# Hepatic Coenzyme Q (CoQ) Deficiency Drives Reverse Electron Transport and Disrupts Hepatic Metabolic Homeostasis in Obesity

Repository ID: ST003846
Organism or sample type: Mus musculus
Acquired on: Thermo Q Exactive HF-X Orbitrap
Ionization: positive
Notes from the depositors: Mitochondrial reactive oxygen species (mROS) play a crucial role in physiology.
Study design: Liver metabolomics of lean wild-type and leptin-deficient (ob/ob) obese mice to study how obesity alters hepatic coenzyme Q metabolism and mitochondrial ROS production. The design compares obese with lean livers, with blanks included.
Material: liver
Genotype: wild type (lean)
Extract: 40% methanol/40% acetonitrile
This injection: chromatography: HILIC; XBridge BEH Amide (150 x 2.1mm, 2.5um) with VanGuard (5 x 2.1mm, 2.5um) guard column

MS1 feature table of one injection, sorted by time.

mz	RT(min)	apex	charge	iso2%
131.086	13.81	3.0e4	-	-
112.076	13.81	2.3e4	-	-
214.647	13.83	9.9e4	2	-
297.041	13.85	3.2e4	-	-
124.087	13.88	6.6e4	-	-
260.197	13.88	5.3e4	-	-
144.950	13.88	3.1e4	-	-
235.100	13.88	2.4e4	-	-
357.250	13.90	1.9e5	1	-
179.129	13.90	1.5e5	2	-
192.142	13.90	4.2e4	-	-
275.175	13.94	2.0e4	-	-
131.086	13.96	3.0e4	-	-
179.035	13.99	2.1e4	-	-
145.014	14.06	2.9e4	-	-
293.205	14.08	1.2e5	-	-
147.931	14.36	3.5e4	-	-
185.129	14.41	5.7e4	-	-
369.250	14.41	5.3e4	-	-
151.626	14.46	4.1e4	-	-
168.063	14.48	1.9e4	-	-
316.188	14.51	2.1e4	-	-
294.218	14.57	4.0e4	-	-
277.072	14.59	2.3e4	-	-
205.155	14.62	3.3e4	-	-
413.266	14.72	5.0e4	-	-
202.922	14.74	1.4e5	-	-
204.940	14.78	1.5e5	-	-
368.946	14.78	1.8e4	-	-
302.869	14.83	2.2e4	-	-
326.844	14.83	1.8e4	-	-
179.035	14.85	2.4e4	-	-
102.034	14.92	1.9e4	-	-
381.298	15.00	4.5e4	-	-
255.157	15.02	1.9e4	-	-
198.971	15.14	2.2e4	-	-
162.929	15.24	1.2e5	-	-
90.526	15.24	6.3e4	-	-
137.984	15.24	3.3e4	-	-
136.950	15.24	1.8e4	-	-
178.123	15.26	1.5e5	-	-
139.018	15.26	1.4e5	-	-
178.960	15.26	2.3e4	-	-
220.971	15.31	1.4e5	-	-
236.897	15.31	3.8e4	-	-
190.157	15.31	2.2e4	-	-
138.968	15.35	2.0e5	1	-
278.908	15.35	6.3e4	-	-
179.995	15.35	4.6e4	-	-
386.890	15.35	3.3e4	-	-
402.921	15.35	2.4e4	-	-
199.039	15.37	1.5e5	-	-
96.958	15.37	1.1e5	-	-
176.023	15.37	8.4e4	-	-
238.915	15.37	5.6e4	-	-
279.942	15.37	3.7e4	-	-
281.921	15.37	2.4e4	-	-
256.926	15.37	2.3e4	-	-
126.022	15.37	1.9e4	-	-
219.037	15.37	1.9e4	-	-
125.025	15.37	1.8e4	-	-
165.051	15.40	2.1e5	1	15
142.035	15.40	8.8e4	-	-
255.981	15.40	7.0e4	-	-
256.965	15.40	5.0e4	-	-
280.926	15.40	4.5e4	-	-
241.050	15.40	4.2e4	-	-
154.005	15.40	3.7e4	-	-
212.936	15.40	2.8e4	-	-
170.129	15.40	2.6e4	-	-
170.926	15.40	2.4e4	-	-
172.944	15.42	1.1e5	-	-
222.005	15.42	6.8e4	-	-
214.954	15.42	6.7e4	-	-
362.929	15.42	4.4e4	-	-
204.016	15.42	3.9e4	-	-
344.880	15.42	3.9e4	-	-
303.929	15.42	3.3e4	-	-
298.936	15.42	3.3e4	-	-
159.008	15.42	3.3e4	-	-
299.970	15.42	2.9e4	-	-
166.052	15.42	2.5e4	-	-
147.992	15.42	2.3e4	-	-
274.975	15.42	2.1e4	-	-
246.912	15.42	2.0e4	-	-
175.985	15.42	1.8e4	-	-
143.995	15.45	2.2e5	-	-
262.982	15.45	2.0e5	-	-
116.986	15.45	1.5e5	-	-
213.970	15.45	1.1e5	-	-
198.989	15.45	1.0e5	-	-
296.957	15.45	8.9e4	-	-
185.022	15.45	7.6e4	-	-
338.968	15.45	6.8e4	-	-
297.991	15.45	6.3e4	-	-
320.918	15.45	5.7e4	-	-
140.999	15.45	3.8e4	-	-
159.970	15.45	2.6e4	-	-
80.989	15.45	2.1e4	-	-
130.933	15.47	1.7e5	-	-
112.979	15.47	9.8e4	-	-
171.960	15.47	9.7e4	-	-
158.973	15.47	5.9e4	-	-
102.969	15.47	5.5e4	-	-
224.095	15.47	4.3e4	-	-
259.939	15.47	3.8e4	-	-
263.911	15.47	3.6e4	-	-
301.950	15.47	3.3e4	-	-
215.949	15.47	3.1e4	-	-
182.026	15.47	2.8e4	-	-
396.904	15.47	2.5e4	-	-
344.985	15.47	1.9e4	-	-
124.025	15.49	1.1e5	-	-
90.092	15.49	7.4e4	-	-
219.018	15.49	4.0e4	-	-
257.960	15.49	3.7e4	-	-
195.018	15.49	3.5e4	-	-
182.024	15.49	3.3e4	-	-
157.029	15.49	3.1e4	-	-
378.960	15.49	3.0e4	-	-
420.971	15.49	2.4e4	-	-
321.952	15.49	2.2e4	-	-
146.165	15.49	2.1e4	-	-
183.033	15.49	1.8e4	-	-
140.997	15.51	1.3e5	-	-
184.046	15.51	5.1e4	-	-
162.006	15.51	4.6e4	-	-
100.076	15.51	4.2e4	-	-
140.032	15.51	4.1e4	-	-
174.113	15.51	3.6e4	-	-
99.971	15.51	3.6e4	-	-
145.014	15.51	3.2e4	-	-
113.060	15.51	2.7e4	-	-
109.102	15.51	2.6e4	-	-
132.102	15.51	2.0e4	-	-
177.958	15.54	3.2e4	-	-
86.061	15.54	3.0e4	-	-
218.984	15.54	2.3e4	-	-
237.979	15.54	2.2e4	-	-
190.108	15.54	2.2e4	-	-
210.080	15.54	2.1e4	-	-
218.934	15.54	1.9e4	-	-
184.074	15.56	1.7e5	-	-
84.081	15.56	7.7e4	-	-
128.071	15.56	5.3e4	-	-
156.962	15.56	4.6e4	-	-
223.097	15.56	4.0e4	-	-
501.199	15.56	3.2e4	-	-
142.948	15.56	2.1e4	-	-
188.092	15.56	2.0e4	-	-
98.097	15.56	1.9e4	-	-
346.132	15.56	1.8e4	-	-
223.045	15.58	1.1e5	-	-
337.143	15.58	5.2e4	-	-
194.103	15.58	3.4e4	-	-
235.061	15.58	3.0e4	-	-
226.108	15.58	2.4e4	-	-
144.102	15.58	2.4e4	-	-
191.074	15.58	2.1e4	-	-
95.086	15.58	2.1e4	-	-
408.180	15.58	1.8e4	-	-
98.061	15.58	1.8e4	-	-
104.071	15.60	2.0e5	-	-
197.989	15.60	8.3e4	-	-
430.162	15.60	8.1e4	-	-
246.181	15.60	4.4e4	-	-
178.059	15.60	3.6e4	-	-
194.118	15.63	2.2e5	-	-
147.077	15.63	3.3e4	-	-
182.081	15.63	2.0e4	-	-
120.012	15.65	5.1e4	-	-
245.107	15.65	1.9e4	-	-
90.056	15.67	2.0e4	-	-
278.106	15.72	2.1e4	-	-
243.134	15.74	3.3e4	-	-
226.180	15.74	1.8e4	-	-
206.152	15.77	1.1e5	-	-
266.106	15.77	2.0e4	-	-
265.035	15.77	1.8e4	-	-
114.114	15.79	1.8e4	-	-
207.057	15.81	1.9e4	-	-
206.654	15.84	2.5e4	-	-
199.009	15.86	9.8e4	-	-
316.128	15.86	2.9e4	-	-
216.036	15.86	2.0e4	-	-
114.114	15.89	1.8e4	-	-
360.129	15.91	2.4e4	-	-
174.973	15.93	7.9e4	-	-
303.087	15.93	2.3e4	-	-
263.038	15.98	2.3e5	-	-
282.048	15.98	3.9e4	-	-
457.162	15.98	2.1e4	-	-
220.991	16.02	6.5e4	-	-
297.022	16.07	2.8e4	-	-
283.045	16.09	4.1e4	-	-
264.037	16.33	2.5e4	-	-
161.024	16.38	6.2e4	-	-
330.098	16.40	3.0e4	-	-
431.165	16.42	1.8e4	-	-
259.061	16.51	3.9e4	-	-
341.015	16.51	2.6e4	-	-
240.001	16.53	1.8e5	-	-
359.026	16.53	7.3e4	-	-
195.100	16.53	2.0e4	-	-
241.006	16.60	2.8e4	-	-
503.319	16.60	2.4e4	-	-
118.066	16.60	2.3e4	-	-
243.158	16.62	4.5e4	-	-
185.081	16.62	1.8e4	-	-
274.894	16.66	3.1e4	-	-
327.008	16.66	3.0e4	-	-
97.065	16.66	2.1e4	-	-
189.058	16.66	1.9e4	-	-
89.072	16.68	4.0e4	-	-
83.086	16.68	2.7e4	-	-
292.127	16.73	1.8e4	-	-
119.086	16.84	3.7e4	-	-
157.123	16.84	2.9e4	-	-
211.094	16.84	2.3e4	-	-
318.976	16.84	2.2e4	-	-
254.975	16.92	7.0e4	-	-
286.968	16.92	1.8e4	-	-
210.074	16.94	2.5e4	-	-
128.107	17.00	5.4e4	-	-
115.089	17.00	1.9e4	-	-
199.987	17.10	2.0e4	-	-
116.002	17.14	2.6e4	-	-
317.978	17.21	2.5e4	-	-
131.086	17.30	4.6e4	-	-
175.144	17.33	7.5e4	-	-
241.105	17.47	2.1e4	-	-
123.085	17.51	4.4e4	-	-
245.079	17.51	2.6e4	-	-
316.905	17.51	2.4e4	-	-
195.088	17.56	5.0e4	-	-
239.128	17.59	2.5e4	-	-
237.164	17.61	5.2e4	-	-
208.991	17.61	3.4e4	-	-
183.063	17.61	1.9e4	-	-
352.909	17.63	5.2e4	1	-
150.027	17.66	7.7e4	-	-
263.056	17.68	7.5e4	-	-
171.138	17.68	5.9e4	-	-
247.227	17.68	5.0e4	-	-
199.170	17.68	3.6e4	-	-
113.071	17.68	2.0e4	-	-
313.144	17.70	2.0e5	1	-
229.051	17.70	1.6e5	1	-
91.055	17.70	9.1e4	-	-
274.932	17.70	7.7e4	-	-
130.967	17.70	5.6e4	-	-
420.332	17.70	4.8e4	-	-
329.005	17.70	2.5e4	-	-
394.956	17.70	2.5e4	-	-
294.923	17.70	2.4e4	-	-
233.175	17.70	2.3e4	-	-
353.267	17.70	2.0e4	-	-
287.222	17.70	1.8e4	-	-
316.979	17.73	1.7e5	-	-
231.066	17.73	1.1e5	1	-
163.076	17.73	6.5e4	-	-
261.077	17.73	4.8e4	-	-
276.196	17.73	3.5e4	-	-
193.144	17.73	1.9e4	-	-
114.114	17.73	1.8e4	-	-
381.298	17.75	2.3e5	1	-
335.126	17.75	7.4e4	1	-
225.110	17.75	2.6e4	-	-
228.196	17.75	2.4e4	-	-
124.087	17.77	7.2e4	-	-
334.137	17.77	2.8e4	-	-
255.157	17.77	2.4e4	-	-
133.076	17.77	1.9e4	-	-
391.285	17.80	2.3e5	1	-
393.298	17.80	1.5e5	1	-
136.074	17.80	8.6e4	-	-
149.060	17.80	5.7e4	-	-
388.343	17.80	3.4e4	-	-
259.191	17.80	1.9e4	-	-
413.267	17.82	1.9e5	1	-
151.123	17.82	1.7e5	1	-
338.342	17.82	4.4e4	-	-
302.145	17.84	3.3e4	-	-
441.298	17.87	3.9e4	1	-
419.316	17.87	3.3e4	-	-
138.111	17.87	2.8e4	-	-
149.931	17.89	3.9e4	-	-
278.904	17.89	3.3e4	-	-
124.087	17.93	7.3e4	-	-
188.000	17.93	2.9e4	-	-
221.090	17.93	2.0e4	-	-
358.369	17.96	2.0e5	1	-
301.141	17.96	1.5e5	-	-
123.092	17.96	4.1e4	-	-
265.116	17.98	5.9e4	-	-
316.189	17.98	3.0e4	-	-
157.084	17.98	3.0e4	-	-
315.087	17.98	2.8e4	-	-
207.159	17.98	2.8e4	-	-
261.110	17.98	2.5e4	-	-
165.103	17.98	2.2e4	-	-
338.870	17.98	2.0e4	-	-
233.202	18.00	3.0e4	-	-
156.139	18.08	2.8e4	-	-
219.186	18.08	2.4e4	-	-
163.123	18.15	2.7e4	-	-
120.081	18.17	1.5e5	-	-
165.139	18.20	7.3e4	-	-
256.300	18.24	1.6e5	1	-
194.079	18.26	4.1e4	-	-
205.170	18.29	5.2e4	-	-
400.888	18.38	2.4e4	-	-
177.139	18.40	1.6e5	-	-
191.155	18.40	8.0e4	-	-
619.528	18.40	3.2e4	1	-
134.097	18.43	2.7e4	-	-
251.056	18.43	2.1e4	-	-
218.937	18.43	1.8e4	-	-
178.142	18.49	2.1e4	-	-
382.877	18.49	2.1e4	-	-
647.560	18.54	5.4e4	1	-
162.993	18.61	5.6e4	-	-
242.054	18.64	4.7e4	1	-
242.973	18.66	4.1e4	-	-
322.910	18.66	2.4e4	-	-
212.897	18.68	1.3e5	-	-
240.056	18.68	1.0e5	-	-
164.991	18.71	2.5e4	-	-
144.950	18.80	2.5e4	-	-
328.989	18.82	2.7e4	-	-
74.097	18.84	2.1e5	-	-
227.036	18.84	9.5e4	1	44
175.123	18.84	5.8e4	-	-
295.098	18.84	3.1e4	-	-
236.917	18.87	6.9e4	-	-
192.888	18.87	6.7e4	-	-
194.887	18.87	6.1e4	-	-
210.899	18.89	1.5e5	-	-
147.984	18.89	1.3e5	-	-
345.003	18.89	5.3e4	-	-
304.900	18.89	3.0e4	-	-
277.944	18.91	2.5e4	-	-
354.820	18.91	1.8e4	-	-
343.005	18.93	6.4e4	-	-
222.893	18.93	3.3e4	-	-
330.987	18.93	2.9e4	-	-
363.875	18.93	2.7e4	-	-
147.978	18.93	2.6e4	-	-
180.175	18.93	2.1e4	-	-
131.962	18.98	1.4e5	-	-
142.123	18.98	4.8e4	-	-
324.846	19.00	1.7e5	-	-
275.945	19.00	3.0e4	-	-
171.993	19.00	2.4e4	-	-
265.887	19.03	5.6e4	-	-
322.848	19.06	1.3e5	-	-
256.070	19.06	1.2e5	-	-
174.082	19.06	1.1e5	-	-
326.844	19.06	7.6e4	-	-
220.895	19.06	3.7e4	-	-
758.571	19.06	3.2e4	1	-
706.587	19.06	3.1e4	-	-
356.818	19.06	2.5e4	-	-
213.153	19.06	1.8e4	-	-
147.984	19.08	1.3e5	-	-
181.034	19.08	1.2e5	-	-
278.938	19.08	7.4e4	1	-
267.886	19.08	4.4e4	-	-
255.075	19.08	3.5e4	-	-
240.181	19.08	3.4e4	-	-
145.014	19.08	2.5e4	-	-
297.097	19.08	1.8e4	-	-
214.896	19.10	2.8e4	-	-
129.053	19.15	4.5e4	-	-
365.873	19.19	3.3e4	-	-
154.947	19.19	3.0e4	-	-
413.779	19.19	1.8e4	-	-
148.095	19.21	2.1e4	-	-
150.128	19.26	1.9e4	-	-
168.946	19.29	4.2e4	-	-
147.931	19.45	3.7e4	-	-
152.949	19.47	6.5e4	-	-
705.584	19.49	6.5e4	-	-
700.629	19.49	6.4e4	1	-
144.928	19.59	5.0e4	-	-
74.097	19.64	2.2e5	-	-
122.082	19.78	1.2e5	-	-
241.032	19.78	2.1e4	-	-
274.911	19.78	1.9e4	-	-
198.971	20.00	4.6e4	-	-
120.081	20.07	9.1e4	1	-
192.139	20.20	2.4e4	-	-
264.943	20.23	2.0e4	-	-
200.023	20.25	8.6e4	-	-
196.181	20.25	6.7e4	-	-
239.998	20.42	2.1e4	-	-
218.896	20.45	1.8e4	-	-
139.018	20.47	1.2e5	-	-
216.982	20.47	2.1e4	-	-
101.108	20.55	2.6e4	-	-
